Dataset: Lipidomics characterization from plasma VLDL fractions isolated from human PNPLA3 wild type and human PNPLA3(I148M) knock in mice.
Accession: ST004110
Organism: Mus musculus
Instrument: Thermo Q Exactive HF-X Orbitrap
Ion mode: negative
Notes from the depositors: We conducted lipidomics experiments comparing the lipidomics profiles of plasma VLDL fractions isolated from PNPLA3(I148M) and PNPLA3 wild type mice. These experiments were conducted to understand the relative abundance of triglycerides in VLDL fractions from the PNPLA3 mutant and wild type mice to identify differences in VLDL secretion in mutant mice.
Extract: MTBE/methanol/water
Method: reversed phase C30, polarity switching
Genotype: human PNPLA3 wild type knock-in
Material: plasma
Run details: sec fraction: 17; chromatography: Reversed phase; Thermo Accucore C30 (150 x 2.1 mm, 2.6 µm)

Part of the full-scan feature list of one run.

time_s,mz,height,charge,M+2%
149,508.8937,6.5e4,-,-
149,652.8292,6.0e4,-,-
149,282.9429,5.6e4,-,-
150,616.8699,5.5e4,-,-
151,485.1401,7.7e4,-,-
151,564.3316,6.2e4,-,-
152,642.8077,6.6e4,-,-
152,316.9613,5.4e4,-,-
153,272.8988,5.3e4,-,-
154,590.8978,5.8e4,-,-
154,486.9524,6.6e4,-,-
155,236.9301,1.2e5,-,-
155,347.8761,5.4e4,-,-
156,248.8298,7.2e4,-,-
157,248.9444,1.9e5,-,-
158,224.9755,9.9e4,-,-
160,610.8427,6.1e4,-,-
161,204.9566,5.8e4,-,-
162,264.1611,9.5e4,-,-
162,200.9192,5.4e4,-,-
163,272.8990,5.9e4,-,-
164,534.9315,7.4e4,-,-
164,222.8977,5.8e4,-,-
165,248.9386,1.2e5,-,-
165,458.8949,7.5e4,-,-
167,226.9656,8.3e4,-,-
167,221.9996,5.3e4,-,-
170,249.0042,1.9e5,-,-
170,208.0726,6.8e4,-,-
170,602.8537,5.7e4,-,-
170,224.9787,9.7e4,-,-
170,239.0673,5.7e4,-,-
172,576.8823,7.2e4,-,-
172,346.8599,6.4e4,-,-
172,245.9891,6.2e4,-,-
173,347.8761,5.6e4,-,-
173,227.9067,5.6e4,-,-
177,247.7949,5.8e4,-,-
179,225.9084,8.7e4,-,-
179,590.8981,6.1e4,-,-
180,229.0378,7.2e4,-,-
180,521.2150,6.0e4,-,-
180,242.1767,6.0e4,-,-
180,480.9604,5.7e4,-,-
183,224.9740,8.9e4,-,-
183,346.8847,7.0e4,-,-
183,316.9611,5.4e4,-,-
184,378.9328,8.0e4,-,-
184,844.9485,6.7e4,-,-
185,347.8759,5.4e4,-,-
185,249.2191,5.3e4,-,-
186,249.0069,2.1e5,-,-
186,505.9037,6.0e4,-,-
186,490.8588,6.1e4,-,-
187,542.8535,5.8e4,-,-
188,248.9495,1.9e5,-,-
188,250.1602,7.5e4,-,-
188,554.9396,7.3e4,-,-
188,304.9146,5.6e4,-,-
189,616.8708,7.1e4,-,-
189,506.8724,6.8e4,-,-
189,250.9808,6.1e4,-,-
189,262.9898,5.9e4,-,-
190,540.3318,2.1e5,1,-
191,229.0081,8.8e4,-,-
191,446.9069,6.6e4,-,-
192,357.9046,5.4e4,-,-
192,471.9432,5.4e4,-,-
193,638.8133,6.7e4,-,-
193,239.0672,5.6e4,-,-
197,346.8599,5.4e4,-,-
198,221.8007,5.4e4,-,-
199,243.0607,5.9e4,-,-
200,513.3696,1.3e5,-,-
201,249.0061,2.1e5,-,-
202,371.8765,5.4e4,-,-
202,590.8982,7.4e4,-,-
203,540.9239,7.3e4,-,-
203,346.9974,6.0e4,-,-
204,641.3789,8.6e4,-,-
204,844.9486,8.5e4,-,-
204,371.1192,6.7e4,-,-
205,285.9093,6.5e4,-,-
205,587.9072,6.3e4,-,-
205,494.8719,6.1e4,-,-
205,480.9610,5.9e4,-,-
206,212.9791,7.2e4,-,-
206,223.7980,5.8e4,-,-
206,357.9047,5.6e4,-,-
207,262.9898,5.8e4,-,-
208,248.7312,8.5e4,-,-
209,576.8827,8.0e4,-,-
209,245.9891,7.2e4,-,-
209,239.0672,5.5e4,-,-
209,621.8680,5.5e4,-,-
210,248.9406,2.2e5,-,-
210,494.8532,6.2e4,-,-
210,571.8942,5.4e4,-,-
211,484.3328,8.2e4,-,-
211,490.8588,6.1e4,-,-
212,224.9723,1.0e5,-,-
212,250.9805,5.7e4,-,-
212,248.9448,2.4e5,-,-
212,248.9495,1.9e5,-,-
212,460.8923,5.7e4,-,-
213,602.8541,8.1e4,-,-
213,346.8848,6.7e4,-,-
213,584.8415,6.3e4,-,-
213,357.0907,6.1e4,-,-
214,224.9751,1.0e5,-,-
214,229.0081,8.1e4,-,-
214,222.8978,6.1e4,-,-
216,616.8705,7.7e4,-,-
216,331.9731,7.3e4,-,-
216,470.9131,5.3e4,-,-
217,247.7949,7.7e4,-,-
218,728.4367,1.0e5,-,-
218,249.1183,7.1e4,-,-
218,221.9996,5.6e4,-,-
219,362.8761,5.9e4,-,-
219,636.8781,5.9e4,-,-
220,794.9520,8.1e4,-,-
220,534.8673,6.3e4,-,-
220,243.0606,5.4e4,-,-
221,490.8586,6.0e4,-,-
222,242.1766,5.9e4,-,-
222,248.7305,1.1e5,-,-
223,446.9065,7.0e4,-,-
224,230.9561,8.1e4,-,-
224,204.9566,7.2e4,-,-
225,224.9769,9.0e4,-,-
226,506.8724,5.5e4,-,-
227,249.0147,8.9e4,-,-
228,245.9891,6.1e4,-,-
231,680.4156,1.6e5,-,-
233,504.8773,6.2e4,-,-
233,357.0907,6.0e4,-,-
233,588.8350,5.9e4,-,-
234,250.9806,6.5e4,-,-
235,224.9734,1.1e5,-,-
236,681.4193,7.8e4,-,-
239,212.8819,1.5e5,-,-
239,236.9294,1.2e5,-,-
239,227.9065,7.9e4,-,-
239,282.9429,6.3e4,-,-
239,249.0065,2.3e5,-,-
239,248.9497,1.7e5,-,-
239,494.8526,6.3e4,-,-
245,262.9897,7.9e4,-,-
245,230.0415,5.7e4,-,-
246,844.9486,7.4e4,-,-
247,357.9047,7.3e4,-,-
247,223.7979,5.8e4,-,-
247,371.8764,6.0e4,-,-
248,248.9388,2.1e5,-,-
248,658.8201,7.6e4,-,-
249,548.8827,5.6e4,-,-
251,472.9110,6.1e4,-,-
251,250.9809,5.5e4,-,-
251,504.8783,5.5e4,-,-
252,347.8761,7.3e4,-,-
252,230.9561,6.7e4,-,-
252,331.9731,6.0e4,-,-
253,249.0025,2.3e5,-,-
253,588.8357,7.7e4,-,-
254,224.9719,1.2e5,-,-
254,209.9266,7.4e4,-,-
254,235.9193,5.5e4,-,-
255,346.8599,6.6e4,-,-
256,362.8763,6.9e4,-,-
256,250.1599,5.7e4,-,-
257,229.0375,6.7e4,-,-
257,460.8923,5.8e4,-,-
257,357.9048,5.3e4,-,-
258,248.9443,2.2e5,-,-
258,508.8932,8.2e4,-,-
259,338.2709,1.7e5,-,-
259,346.9972,6.7e4,-,-
260,504.8764,7.3e4,-,-
262,250.9809,2.3e5,-,-
262,210.8839,2.2e5,-,-
262,562.8748,2.1e5,-,-
262,424.8888,8.9e4,-,-
262,349.8739,5.8e4,-,-
263,221.8006,5.7e4,-,-
264,369.8787,1.1e5,-,-
264,494.8530,5.9e4,-,-
264,574.8194,5.5e4,-,-
264,242.1767,5.7e4,-,-
264,584.8408,5.6e4,-,-
265,325.1846,7.5e4,-,-
265,486.9523,6.8e4,-,-
265,230.9562,5.8e4,-,-
267,248.9385,2.0e5,-,-
267,446.9066,7.4e4,-,-
269,301.5255,5.3e4,-,-
270,514.8940,7.1e4,-,-
270,331.9732,6.6e4,-,-
272,224.9743,1.2e5,-,-
272,506.8724,6.8e4,-,-
